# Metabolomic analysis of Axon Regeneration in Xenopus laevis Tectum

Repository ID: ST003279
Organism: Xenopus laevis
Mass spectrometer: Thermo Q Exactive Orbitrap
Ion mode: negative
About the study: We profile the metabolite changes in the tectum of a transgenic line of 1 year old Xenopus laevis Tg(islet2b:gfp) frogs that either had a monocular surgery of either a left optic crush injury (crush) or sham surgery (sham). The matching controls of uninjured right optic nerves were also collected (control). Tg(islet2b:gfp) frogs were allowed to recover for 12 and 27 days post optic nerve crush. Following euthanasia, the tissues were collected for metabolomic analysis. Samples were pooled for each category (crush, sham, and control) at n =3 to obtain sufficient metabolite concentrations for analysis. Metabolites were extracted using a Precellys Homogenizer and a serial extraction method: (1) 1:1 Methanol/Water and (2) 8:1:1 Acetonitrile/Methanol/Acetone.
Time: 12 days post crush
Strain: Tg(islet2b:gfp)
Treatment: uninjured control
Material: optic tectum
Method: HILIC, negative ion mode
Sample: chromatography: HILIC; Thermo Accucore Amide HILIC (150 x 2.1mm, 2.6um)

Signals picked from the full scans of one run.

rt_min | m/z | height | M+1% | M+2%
4.16 | 253.8269 | 1.2e4 | - | -
4.16 | 258.8192 | 1.1e4 | - | -
4.16 | 127.8963 | 1.0e4 | - | -
4.16 | 256.8222 | 1.0e4 | - | -
4.16 | 210.0711 | 8.5e3 | - | -
4.16 | 217.8653 | 7.5e3 | - | -
4.16 | 197.7803 | 7.4e3 | - | -
4.16 | 164.8387 | 7.4e3 | - | -
4.16 | 218.8170 | 6.1e3 | - | -
4.16 | 197.7930 | 6.1e3 | - | -
4.16 | 789.4335 | 5.7e3 | - | -
4.16 | 172.1118 | 5.6e3 | - | -
4.16 | 197.8448 | 3.7e3 | - | -
4.18 | 166.8329 | 4.8e4 | - | -
4.18 | 194.1029 | 1.5e4 | - | -
4.18 | 556.3183 | 1.2e4 | - | -
4.18 | 368.0844 | 5.7e3 | - | -
4.18 | 220.8141 | 4.4e3 | - | -
4.18 | 265.8512 | 3.7e3 | - | -
4.29 | 195.8060 | 6.9e4 | - | -
4.29 | 138.8592 | 2.5e4 | - | -
4.29 | 128.9586 | 2.4e4 | - | -
4.29 | 151.0253 | 2.2e4 | - | -
4.29 | 137.0082 | 1.8e4 | - | -
4.29 | 182.0220 | 1.0e4 | - | -
4.29 | 148.9512 | 5.3e3 | - | -
4.29 | 409.1917 | 5.3e3 | - | -
4.30 | 186.1031 | 7.0e4 | - | -
4.30 | 197.8013 | 4.1e4 | - | -
4.30 | 180.9723 | 2.6e4 | - | -
4.30 | 165.8359 | 2.1e4 | - | -
4.30 | 199.7980 | 2.0e4 | - | -
4.30 | 159.8594 | 1.3e4 | - | -
4.30 | 569.2721 | 1.3e4 | - | -
4.30 | 206.8428 | 9.6e3 | - | -
4.30 | 211.0585 | 9.4e3 | - | -
4.30 | 164.8388 | 9.0e3 | - | -
4.30 | 108.9009 | 8.9e3 | - | -
4.30 | 87.7170 | 6.6e3 | - | -
4.30 | 197.7967 | 6.5e3 | - | -
4.30 | 104.9528 | 5.9e3 | - | -
4.30 | 118.9298 | 5.9e3 | - | -
4.30 | 311.1690 | 5.6e3 | - | -
4.30 | 87.7147 | 5.3e3 | - | -
4.30 | 172.9407 | 5.0e3 | - | -
4.34 | 177.8442 | 7.1e4 | - | -
4.34 | 223.8493 | 7.1e4 | - | -
4.34 | 250.1117 | 7.0e4 | - | -
4.34 | 93.0067 | 6.3e4 | - | -
4.34 | 173.0844 | 4.9e4 | - | -
4.34 | 199.8006 | 4.8e4 | - | -
4.34 | 179.8398 | 4.4e4 | - | -
4.34 | 181.8368 | 4.3e4 | - | -
4.34 | 161.8491 | 4.2e4 | - | -
4.34 | 105.0182 | 4.1e4 | - | -
4.34 | 186.0711 | 3.6e4 | - | -
4.34 | 252.1089 | 3.1e4 | - | -
4.34 | 231.9316 | 2.8e4 | - | -
4.34 | 209.0614 | 2.8e4 | - | -
4.34 | 148.0065 | 2.6e4 | - | -
4.34 | 92.9269 | 2.5e4 | - | -
4.34 | 178.0393 | 2.2e4 | - | -
4.34 | 238.0930 | 2.2e4 | - | -
4.34 | 208.8369 | 1.7e4 | - | -
4.34 | 199.7958 | 1.7e4 | - | -
4.34 | 183.8341 | 1.6e4 | - | -
4.34 | 217.8599 | 1.6e4 | - | -
4.34 | 164.9267 | 1.3e4 | - | -
4.34 | 199.8209 | 1.3e4 | - | -
4.34 | 127.8691 | 1.3e4 | - | -
4.34 | 125.8720 | 1.2e4 | - | -
4.34 | 258.8192 | 9.9e3 | - | -
4.34 | 89.0232 | 9.4e3 | - | -
4.34 | 127.8963 | 9.1e3 | - | -
4.34 | 395.1760 | 8.9e3 | - | -
4.34 | 87.7149 | 8.7e3 | - | -
4.34 | 94.9893 | 8.5e3 | - | -
4.34 | 135.0749 | 8.1e3 | - | -
4.34 | 199.7748 | 6.5e3 | - | -
4.34 | 91.8756 | 5.4e3 | - | -
4.34 | 275.8243 | 4.7e3 | - | -
4.39 | 568.2687 | 3.8e4 | - | -
4.39 | 199.7995 | 3.5e4 | - | -
4.39 | 162.8355 | 2.5e4 | - | -
4.39 | 160.8384 | 1.8e4 | - | -
4.39 | 423.2075 | 1.4e4 | - | -
4.39 | 87.7100 | 4.0e3 | - | -
4.41 | 87.7162 | 6.6e3 | - | -
4.41 | 199.8353 | 5.9e3 | - | -
4.41 | 993.3964 | 4.2e3 | - | -
4.43 | 190.9279 | 5.0e4 | - | -
4.48 | 128.9586 | 2.4e4 | - | -
4.48 | 197.7797 | 1.6e4 | - | -
4.48 | 197.8376 | 1.3e4 | - | -
4.48 | 195.8401 | 1.1e4 | - | -
4.48 | 197.7700 | 5.8e3 | - | -
4.48 | 261.8132 | 5.3e3 | - | -
4.48 | 297.8693 | 4.1e3 | - | -
4.48 | 252.0621 | 3.8e3 | - | -
4.48 | 142.8957 | 3.8e3 | - | -
4.50 | 87.7124 | 5.2e3 | - | -
4.51 | 172.0813 | 6.0e3 | - | -
4.51 | 75.0076 | 4.1e3 | - | -
4.53 | 166.8325 | 6.7e4 | - | -
4.53 | 180.8991 | 5.9e4 | - | -
4.53 | 179.8415 | 5.4e4 | - | -
4.53 | 195.8056 | 5.3e4 | - | -
4.53 | 159.8443 | 5.1e4 | - | -
4.53 | 172.8672 | 5.0e4 | - | -
4.53 | 163.8462 | 4.6e4 | - | -
4.53 | 203.8441 | 4.4e4 | - | -
4.53 | 161.8491 | 4.0e4 | - | -
4.53 | 199.7996 | 3.9e4 | - | -
4.53 | 259.8166 | 3.7e4 | - | -
4.53 | 180.9725 | 3.6e4 | - | -
4.53 | 105.0182 | 3.5e4 | - | -
4.53 | 202.8021 | 3.3e4 | - | -
4.53 | 211.8306 | 3.0e4 | - | -
4.53 | 157.8623 | 2.5e4 | - | -
4.53 | 179.9022 | 2.4e4 | - | -
4.53 | 169.8733 | 2.4e4 | - | -
4.53 | 189.9310 | 2.4e4 | - | -
4.53 | 182.8961 | 2.3e4 | - | -
4.53 | 126.8800 | 2.3e4 | - | -
4.53 | 137.0082 | 2.2e4 | - | -
4.53 | 174.9554 | 2.2e4 | - | -
4.53 | 178.0393 | 2.1e4 | - | -
4.53 | 208.8369 | 2.0e4 | - | -
4.53 | 171.8703 | 2.0e4 | - | -
4.53 | 102.9557 | 2.0e4 | - | -
4.53 | 248.9607 | 1.9e4 | - | -
4.53 | 217.8598 | 1.9e4 | - | -
4.53 | 138.8592 | 1.8e4 | - | -
4.53 | 215.8683 | 1.8e4 | - | -
4.53 | 165.8358 | 1.7e4 | - | -
4.53 | 195.8031 | 1.5e4 | - | -
4.53 | 151.0253 | 1.5e4 | - | -
4.53 | 265.8513 | 1.4e4 | - | -
4.53 | 146.9377 | 1.4e4 | - | -
4.53 | 217.8655 | 1.3e4 | - | -
4.53 | 164.9266 | 1.2e4 | - | -
4.53 | 125.8720 | 1.2e4 | - | -
4.53 | 136.9089 | 1.1e4 | - | -
4.53 | 128.8771 | 1.1e4 | - | -
4.53 | 174.8642 | 1.0e4 | - | -
4.53 | 164.8387 | 1.0e4 | - | -
4.53 | 162.8417 | 9.6e3 | - | -
4.53 | 165.8433 | 9.5e3 | - | -
4.53 | 384.1609 | 9.0e3 | - | -
4.53 | 204.9436 | 9.0e3 | - | -
4.53 | 181.8993 | 7.9e3 | - | -
4.53 | 241.7579 | 7.4e3 | - | -
4.53 | 273.8275 | 6.4e3 | - | -
4.53 | 184.8860 | 6.0e3 | - | -
4.53 | 145.9408 | 5.5e3 | - | -
4.53 | 91.8758 | 5.2e3 | - | -
4.53 | 253.1122 | 4.3e3 | - | -
4.53 | 168.8748 | 4.1e3 | - | -
4.55 | 199.8093 | 3.7e4 | - | -
4.55 | 224.0772 | 1.8e4 | - | -
4.55 | 386.0750 | 1.5e4 | - | -
4.55 | 195.7825 | 1.2e4 | - | -
4.55 | 187.8605 | 1.1e4 | - | -
4.55 | 197.7777 | 1.0e4 | - | -
4.55 | 104.9527 | 1.0e4 | - | -
4.55 | 94.9239 | 8.0e3 | - | -
4.57 | 258.9849 | 4.6e3 | - | -
4.58 | 172.0912 | 1.8e4 | - | -
4.58 | 789.4271 | 7.4e3 | - | -
4.58 | 208.0694 | 6.8e3 | - | -
4.60 | 265.1481 | 5.2e3 | - | -
4.62 | 199.8104 | 1.8e4 | - | -
4.62 | 195.8176 | 1.5e4 | - | -
4.62 | 91.0055 | 5.9e3 | - | -
4.62 | 594.3225 | 4.9e3 | - | -
4.65 | 199.7995 | 2.3e4 | - | -
4.65 | 275.8243 | 3.9e3 | - | -
4.65 | 259.0500 | 3.8e3 | - | -
4.65 | 368.0843 | 3.5e3 | - | -
4.65 | 518.0744 | 3.4e3 | - | -
4.67 | 223.8492 | 6.3e4 | - | -
4.67 | 197.8035 | 6.1e4 | - | -
4.67 | 197.8028 | 5.6e4 | - | -
4.67 | 184.0740 | 4.1e4 | - | -
4.67 | 203.8439 | 3.6e4 | - | -
4.67 | 105.0182 | 3.1e4 | - | -
4.67 | 92.9268 | 2.9e4 | - | -
4.67 | 84.9499 | 2.6e4 | - | -
4.67 | 163.8461 | 2.6e4 | - | -
4.67 | 137.0081 | 2.3e4 | - | -
4.67 | 91.0012 | 2.3e4 | - | -
4.67 | 173.0843 | 2.3e4 | - | -
4.67 | 180.9723 | 2.0e4 | - | -
4.67 | 138.8592 | 1.8e4 | - | -
4.67 | 94.9239 | 1.7e4 | - | -
4.67 | 197.8350 | 1.3e4 | - | -
4.67 | 157.8622 | 1.1e4 | - | -
4.67 | 225.8464 | 1.1e4 | - | -
4.67 | 165.8432 | 8.7e3 | - | -
4.67 | 108.9008 | 7.9e3 | - | -
